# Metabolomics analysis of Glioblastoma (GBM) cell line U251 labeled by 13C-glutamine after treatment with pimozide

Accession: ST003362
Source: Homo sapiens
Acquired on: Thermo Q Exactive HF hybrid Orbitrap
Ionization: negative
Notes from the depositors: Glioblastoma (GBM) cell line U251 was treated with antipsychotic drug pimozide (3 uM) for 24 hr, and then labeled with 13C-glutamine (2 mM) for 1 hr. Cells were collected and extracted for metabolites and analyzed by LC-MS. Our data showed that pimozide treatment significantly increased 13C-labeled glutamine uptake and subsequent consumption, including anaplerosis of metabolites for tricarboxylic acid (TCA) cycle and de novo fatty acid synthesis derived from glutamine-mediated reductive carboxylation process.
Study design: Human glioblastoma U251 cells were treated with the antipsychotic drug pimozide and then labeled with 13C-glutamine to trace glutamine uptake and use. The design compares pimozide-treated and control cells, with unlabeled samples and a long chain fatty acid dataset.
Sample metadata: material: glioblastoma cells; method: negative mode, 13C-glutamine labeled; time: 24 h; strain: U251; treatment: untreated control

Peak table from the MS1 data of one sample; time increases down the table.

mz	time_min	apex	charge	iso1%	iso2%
89.024	1.53	9.9e5	1	7	15
292.027	1.53	9.3e5	-	-	-
193.983	1.53	6.2e5	-	-	-
315.013	1.53	5.9e5	-	-	-
296.041	1.53	5.9e5	-	-	-
226.997	1.53	5.3e5	-	-	-
350.989	1.53	4.6e5	-	-	-
310.999	1.53	4.2e5	-	-	-
336.995	1.53	3.6e5	-	-	-
252.944	1.53	3.1e5	-	-	-
527.000	1.53	3.0e5	-	-	-
279.035	1.53	2.7e5	-	-	-
252.962	1.53	2.4e5	-	-	-
449.034	1.53	2.3e5	-	-	-
195.980	1.53	2.2e5	-	-	-
271.049	1.53	2.2e5	-	-	-
683.975	1.53	2.0e5	-	-	-
228.928	1.53	1.9e5	-	-	-
232.942	1.53	1.8e5	-	-	-
453.047	1.53	1.8e5	-	-	-
699.967	1.53	1.5e5	-	-	-
252.973	1.53	3.2e5	-	-	-
346.976	1.53	3.2e5	-	-	-
72.993	1.53	2.8e5	-	-	-
256.987	1.53	2.6e5	-	-	-
215.965	1.53	2.6e5	-	-	-
319.026	1.53	2.1e5	-	-	-
661.991	1.53	2.1e5	-	-	-
332.981	1.53	1.8e5	-	-	-
68.996	1.53	1.6e5	-	-	-
216.968	1.53	1.0e6	-	-	-
270.913	1.53	3.9e5	-	-	-
254.942	1.53	2.2e5	-	-	-
218.965	1.54	4.0e5	-	-	-
274.927	1.54	2.8e5	-	-	-
559.939	1.54	2.6e5	-	-	-
304.060	1.54	1.8e5	-	-	-
276.923	1.54	1.6e5	-	-	-
268.801	1.54	1.7e5	-	-	-
607.912	1.54	1.5e5	-	-	-
197.808	1.55	1.5e6	-	-	-
195.811	1.55	1.2e6	-	-	-
162.023	1.55	1.1e6	-	-	-
199.805	1.55	6.6e5	-	-	-
219.981	1.55	2.5e5	-	-	-
230.010	1.55	2.0e5	-	-	-
456.066	1.55	1.8e5	-	-	-
420.019	1.55	1.8e5	-	-	-
380.003	1.55	1.3e6	1	11	31
437.961	1.55	2.5e5	-	-	-
204.088	1.55	2.1e5	-	-	-
439.959	1.55	1.7e5	-	-	-
248.977	1.55	1.5e5	-	-	-
172.991	1.56	1.1e6	1	5	-
173.009	1.56	6.7e5	-	-	-
390.032	1.56	5.7e5	-	-	-
194.030	1.56	1.6e6	-	-	-
177.023	1.56	3.9e5	-	-	-
111.009	1.56	2.8e5	-	-	-
115.022	1.56	1.5e5	-	-	-
128.010	1.56	5.5e5	-	-	-
438.082	1.56	3.0e5	1	14	-
499.954	1.57	3.5e5	-	-	-
565.950	1.57	1.7e5	-	-	-
565.916	1.57	1.5e5	-	-	-
494.009	1.57	1.2e6	1	15	-
523.991	1.57	6.1e5	-	-	-
545.977	1.57	4.6e5	-	-	-
495.983	1.57	1.8e5	-	-	-
515.991	1.57	5.8e5	-	-	-
507.957	1.57	5.8e5	1	18	-
563.917	1.57	3.1e5	-	-	-
463.977	1.57	2.5e5	-	-	-
853.054	1.57	2.3e5	1	22	-
567.961	1.57	1.9e5	-	-	-
498.978	1.57	1.8e5	-	-	-
233.078	1.57	3.6e5	-	-	-
211.001	1.57	2.0e5	-	-	-
238.095	1.58	4.0e5	-	-	-
157.026	1.58	2.7e5	-	-	-
299.100	1.58	2.6e5	-	-	-
161.039	1.58	1.9e5	-	-	-
303.943	1.58	1.8e5	-	-	-
131.036	1.58	3.0e5	-	-	-
178.074	1.58	2.2e5	-	-	-
289.068	1.58	1.6e5	-	-	-
149.047	1.59	6.8e5	-	-	-
201.989	1.59	3.6e5	-	-	-
180.007	1.59	1.6e5	-	-	-
304.115	1.59	5.0e5	-	-	-
318.094	1.59	3.4e5	-	-	-
134.010	1.59	2.5e5	-	-	-
180.042	1.59	2.5e5	-	-	-
309.132	1.59	1.8e5	-	-	-
115.999	1.59	1.6e5	-	-	-
154.881	1.60	1.7e5	-	-	-
170.944	1.60	2.6e5	-	-	-
171.078	1.60	2.3e5	-	-	-
210.842	1.60	1.9e5	-	-	-
238.932	1.60	2.0e5	-	-	-
158.847	1.61	4.5e5	-	-	-
166.833	1.61	2.5e5	-	-	-
376.101	1.61	2.4e5	-	-	-
248.960	1.61	2.0e5	-	-	-
161.843	1.61	1.7e5	-	-	-
228.903	1.61	1.6e5	-	-	-
195.051	1.61	1.5e5	-	-	-
239.065	1.61	4.7e5	-	-	-
183.848	1.61	2.2e5	-	-	-
268.801	1.61	1.8e5	-	-	-
185.845	1.61	1.5e5	-	-	-
161.009	1.61	1.5e6	1	6	-
205.840	1.61	2.6e5	-	-	-
207.837	1.62	2.3e5	-	-	-
113.003	1.62	1.9e5	-	-	-
146.939	1.62	1.5e5	-	-	-
247.093	1.62	5.2e5	-	-	-
252.110	1.62	3.8e5	-	-	-
193.816	1.62	1.5e5	-	-	-
321.919	1.62	1.8e5	-	-	-
104.035	1.63	9.7e5	-	-	-
315.081	1.63	9.4e5	1	11	-
261.963	1.63	8.2e5	1	4	64
182.023	1.63	7.2e5	1	5	30
147.043	1.63	3.2e5	-	-	-
530.171	1.63	3.0e5	1	13	-
282.020	1.63	2.9e5	-	-	-
219.978	1.63	2.6e5	-	-	-
244.023	1.63	2.6e5	-	-	-
266.005	1.63	2.5e5	-	-	-
373.039	1.63	1.9e5	-	-	-
202.036	1.63	1.6e5	-	-	-
74.025	1.63	1.2e6	-	-	-
270.910	1.63	4.7e5	1	17	76
271.991	1.63	3.4e5	-	-	-
84.045	1.63	2.8e5	-	-	-
308.884	1.63	2.1e5	-	-	-
201.802	1.63	3.8e5	-	-	-
306.887	1.63	1.8e5	-	-	-
319.921	1.63	1.8e5	-	-	-
307.123	1.64	1.1e6	1	14	-
379.077	1.64	1.7e5	-	-	-
68.996	1.64	1.7e5	-	-	-
132.868	1.64	5.2e5	-	-	-
190.928	1.64	3.2e5	-	-	-
247.976	1.64	7.0e5	-	-	-
134.865	1.64	4.8e5	-	-	-
269.958	1.64	2.8e5	-	-	-
224.955	1.64	2.0e5	-	-	-
136.863	1.64	1.8e5	-	-	-
226.083	1.64	1.2e6	1	10	-
207.990	1.64	4.9e5	-	-	-
172.013	1.64	4.4e5	-	-	-
212.000	1.64	3.4e5	-	-	-
202.973	1.64	3.3e5	-	-	-
249.973	1.64	2.9e5	-	-	-
229.971	1.64	2.5e5	-	-	-
258.005	1.64	2.2e5	-	-	-
212.050	1.64	1.7e5	-	-	-
163.025	1.65	4.2e5	-	-	-
166.996	1.65	3.0e5	-	-	-
339.087	1.65	2.2e5	-	-	-
184.059	1.65	1.4e6	-	-	-
228.010	1.65	1.2e6	1	8	38
155.010	1.65	9.7e5	1	8	-
203.104	1.65	7.5e5	-	-	-
159.023	1.65	5.5e5	-	-	-
249.992	1.65	3.6e5	-	-	-
114.030	1.65	3.1e5	-	-	-
68.051	1.65	2.1e5	-	-	-
260.021	1.65	2.1e5	-	-	-
248.115	1.65	1.7e5	-	-	-
626.052	1.65	1.7e5	-	-	-
237.061	1.65	1.7e5	-	-	-
209.987	1.65	1.6e5	-	-	-
173.057	1.65	1.6e6	-	-	-
243.098	1.65	9.6e5	-	-	-
217.119	1.65	9.6e5	-	-	-
227.103	1.65	8.4e5	1	9	-
111.020	1.65	7.3e5	-	-	-
149.046	1.65	6.0e5	-	-	-
297.070	1.65	5.9e5	-	-	-
558.064	1.65	3.3e5	-	-	-
239.044	1.65	2.6e5	-	-	-
302.031	1.65	2.1e5	-	-	-
380.987	1.65	2.1e5	-	-	-
207.051	1.65	2.0e5	-	-	-
152.035	1.65	1.8e5	-	-	-
162.957	1.65	1.5e5	-	-	-
280.104	1.65	1.1e6	-	-	-
177.041	1.65	9.2e5	-	-	-
176.056	1.65	9.0e5	-	-	-
285.121	1.65	8.9e5	-	-	-
278.054	1.65	6.9e5	-	-	-
281.054	1.65	6.3e5	-	-	-
111.009	1.65	5.5e5	-	-	-
149.028	1.65	5.0e5	-	-	-
233.078	1.65	4.0e5	-	-	-
300.039	1.65	3.8e5	-	-	-
162.041	1.65	3.3e5	-	-	-
